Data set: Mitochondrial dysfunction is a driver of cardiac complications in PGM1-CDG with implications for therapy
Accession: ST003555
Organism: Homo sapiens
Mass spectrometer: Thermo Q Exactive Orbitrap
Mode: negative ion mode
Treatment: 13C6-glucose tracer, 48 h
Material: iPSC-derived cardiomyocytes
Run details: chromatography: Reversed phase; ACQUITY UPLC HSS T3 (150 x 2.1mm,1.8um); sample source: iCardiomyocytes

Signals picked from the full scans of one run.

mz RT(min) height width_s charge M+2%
169.018 24.17 6.9e5 63 - -
328.212 24.18 2.4e6 13 - -
142.096 24.18 1.8e6 13 - -
513.355 24.18 4.5e5 9 - -
268.192 24.19 2.3e6 14 1 -
330.228 24.19 2.0e6 10 1 -
227.176 24.19 1.0e6 52 - -
269.088 24.20 1.6e7 59 1 7
385.307 24.20 2.8e6 11 - -
270.207 24.20 1.4e6 10 - -
209.067 24.21 3.0e6 45 - -
283.104 24.21 1.3e6 120 - -
337.285 24.21 1.0e6 54 1 -
226.150 24.21 5.1e5 5 - -
358.223 24.22 8.3e5 21 - -
223.083 24.22 4.9e5 45 - -
73.030 24.23 1.5e7 3 - -
298.202 24.24 5.9e6 11 1 -
386.310 24.25 6.0e5 11 - -
511.412 24.26 5.1e5 6 - -
270.171 24.27 4.6e6 25 1 -
302.197 24.27 2.3e6 9 1 -
552.439 24.27 4.6e5 10 - -
116.921 24.28 4.1e6 101 - -
297.181 24.28 1.5e6 15 1 -
439.281 24.28 6.6e5 16 - -
418.263 24.28 5.0e5 9 - -
116.929 24.29 1.0e7 9 - -
469.292 24.29 4.8e6 13 - -
495.344 24.29 1.2e6 18 1 -
491.274 24.29 9.0e5 10 1 -
453.279 24.29 4.8e5 2 - -
308.147 24.29 1.6e7 34 1 -
294.132 24.29 1.1e6 32 - -
441.333 24.29 7.6e5 9 1 -
470.332 24.29 6.3e5 9 - -
455.313 24.30 2.2e6 18 1 -
226.055 24.30 1.1e6 6 - -
386.254 24.30 6.5e5 26 - -
401.266 24.30 5.5e5 11 - -
498.363 24.30 4.6e5 9 - -
436.219 24.31 1.5e7 15 1 7
470.296 24.31 1.2e6 11 1 -
469.329 24.32 2.2e6 11 - -
566.455 24.32 9.9e5 11 1 -
524.371 24.32 6.8e5 13 - -
439.318 24.32 6.1e5 19 - -
973.541 24.32 5.8e5 15 1 -
225.157 24.32 4.9e5 8 - -
100.934 24.33 9.5e6 103 - -
182.155 24.33 3.7e6 11 1 -
326.069 24.33 2.8e6 11 1 -
385.270 24.33 1.8e6 29 1 -
262.121 24.33 1.2e6 21 - -
450.235 24.33 6.9e5 6 - -
654.506 24.33 5.2e5 9 - -
580.434 24.33 4.7e5 10 - -
227.142 24.34 5.1e6 16 1 22
497.360 24.34 1.6e6 11 - -
510.392 24.34 1.0e6 15 - -
284.150 24.34 9.7e5 25 - -
77.674 24.34 5.5e5 11 - -
513.319 24.34 5.3e5 13 - -
128.108 24.35 6.5e6 15 1 -
724.412 24.35 4.0e6 14 1 11
324.121 24.35 1.3e6 18 - -
227.154 24.35 9.2e5 6 - -
521.324 24.35 9.0e5 17 - -
526.359 24.35 7.1e5 17 - -
284.103 24.35 6.0e5 18 - -
508.340 24.35 5.6e5 9 - -
358.095 24.35 5.2e5 7 - -
170.115 24.35 4.4e5 10 - -
228.149 24.36 6.9e6 17 1 -
437.223 24.36 2.2e6 11 - -
226.180 24.36 1.5e6 10 - -
453.310 24.36 1.3e6 6 - -
468.316 24.36 6.8e5 21 - -
557.283 24.36 5.6e5 22 - -
226.139 24.37 1.0e7 7 - -
126.129 24.37 2.5e6 16 - -
226.134 24.37 1.8e6 7 - -
322.132 24.37 1.4e6 23 - -
541.350 24.37 1.0e6 17 - -
99.009 24.38 4.6e5 28 - -
100.934 24.39 8.4e6 2 - -
467.313 24.39 2.4e6 22 - -
226.136 24.39 2.1e6 7 - -
147.030 24.39 7.7e5 198 - -
141.017 24.40 1.0e7 5 - -
240.160 24.40 9.5e6 5 - -
523.339 24.40 1.5e6 22 - -
258.171 24.41 1.6e6 14 - -
210.143 24.41 1.1e6 7 - -
493.328 24.41 8.2e5 23 - -
116.929 24.42 1.0e7 8 - -
210.145 24.42 3.2e6 6 - -
225.684 24.42 6.8e5 9 - -
73.031 24.42 6.7e5 19 - -
226.608 24.42 6.6e5 6 - -
380.078 24.42 6.4e5 16 - -
98.939 24.42 6.1e5 69 - -
210.160 24.42 5.4e5 13 - -
75.034 24.42 5.2e5 15 - -
210.140 24.42 4.7e5 7 - -
226.140 24.43 9.5e6 15 - -
421.307 24.43 5.3e5 13 - -
227.154 24.44 8.3e5 6 - -
246.126 24.44 7.8e5 16 - -
201.133 24.44 4.6e5 12 - -
119.035 24.45 4.7e6 9 - -
124.040 24.45 7.1e5 7 - -
226.152 24.46 6.8e6 5 1 4
258.134 24.46 5.3e6 11 1 -
226.155 24.46 2.2e6 5 - -
481.292 24.46 5.8e5 17 - -
225.158 24.46 4.4e5 6 - -
182.155 24.47 2.8e6 7 - -
226.140 24.48 7.5e6 7 - -
212.154 24.48 1.8e6 18 - -
468.308 24.48 6.8e5 11 - -
497.323 24.48 5.2e5 27 - -
429.261 24.49 4.9e5 20 - -
336.142 24.50 5.4e5 21 - -
272.150 24.51 5.4e5 17 - -
124.040 24.52 7.4e5 11 - -
301.176 24.52 5.7e5 12 - -
252.124 24.52 5.7e5 23 - -
243.123 24.52 4.6e5 17 - -
200.129 24.53 3.6e6 14 - -
155.033 24.53 4.8e5 14 - -
292.152 24.54 9.9e5 16 - -
210.145 24.55 2.8e6 15 - -
210.154 24.55 1.4e6 11 - -
210.157 24.55 1.3e6 14 - -
437.223 24.55 7.4e5 6 - -
351.264 24.55 6.1e5 13 - -
211.147 24.56 1.5e6 18 - -
338.269 24.56 6.2e5 15 - -
390.150 24.57 1.2e6 41 - -
100.934 24.58 9.1e6 60 - -
539.334 24.64 8.9e5 33 - -
525.355 24.66 2.1e6 27 - -
313.213 24.66 1.2e6 44 1 -
186.114 24.67 6.8e5 130 - -
481.329 24.67 5.2e5 16 - -
212.166 24.68 4.2e6 21 1 -
251.176 24.68 1.7e6 14 - -
574.387 24.68 1.2e6 9 1 -
142.124 24.68 5.4e6 13 1 -
347.233 24.69 1.0e6 12 1 -
234.976 24.69 8.6e5 103 - -
225.113 24.69 4.9e5 18 - -
226.140 24.70 1.6e6 3 - -
213.133 24.70 4.7e5 59 - -
509.360 24.71 4.8e6 13 1 5
209.166 24.71 6.9e5 93 - -
171.103 24.71 5.7e5 56 - -
312.127 24.72 1.9e6 12 1 -
310.166 24.72 1.6e6 18 1 -
191.108 24.72 6.8e5 16 - -
342.228 24.74 1.0e7 15 1 -
227.129 24.75 1.5e7 13 1 -
183.139 24.75 1.4e6 13 - -
240.124 24.75 1.3e6 26 - -
454.281 24.75 6.8e5 11 - -
537.319 24.75 4.8e5 13 - -
509.324 24.75 4.5e5 13 - -
282.171 24.76 2.5e6 34 - -
140.145 24.77 5.3e5 10 - -
184.134 24.78 5.1e6 13 1 -
166.124 24.78 8.7e5 12 - -
340.285 24.78 6.0e5 22 - -
330.192 24.79 6.5e5 41 - -
340.139 24.80 5.0e5 10 - -
229.144 24.81 1.0e7 13 1 -
511.340 24.81 2.8e6 19 1 -
345.210 24.81 6.4e5 19 - -
456.297 24.81 4.8e5 17 - -
210.145 24.82 9.3e5 21 - -
511.395 24.82 5.6e5 11 - -
370.187 24.83 5.5e5 18 - -
343.259 24.84 1.2e7 14 1 -
238.145 24.84 1.9e6 24 - -
199.134 24.84 9.8e5 22 - -
319.215 24.84 6.9e5 15 - -
324.145 24.84 6.3e5 10 - -
237.161 24.84 5.7e5 16 - -
344.207 24.85 3.6e6 19 - -
510.392 24.85 1.8e6 13 - -
285.182 24.85 5.1e5 19 - -
289.165 24.86 8.2e5 31 - -
283.239 24.87 2.2e6 16 - -
238.108 24.89 1.1e6 11 - -
225.161 24.89 5.0e5 17 - -
116.929 24.89 1.3e7 40 - -
242.176 24.89 6.8e6 14 - -
116.921 24.89 5.0e6 56 - -
243.171 24.89 2.6e6 13 1 -
210.145 24.89 1.2e6 15 - -
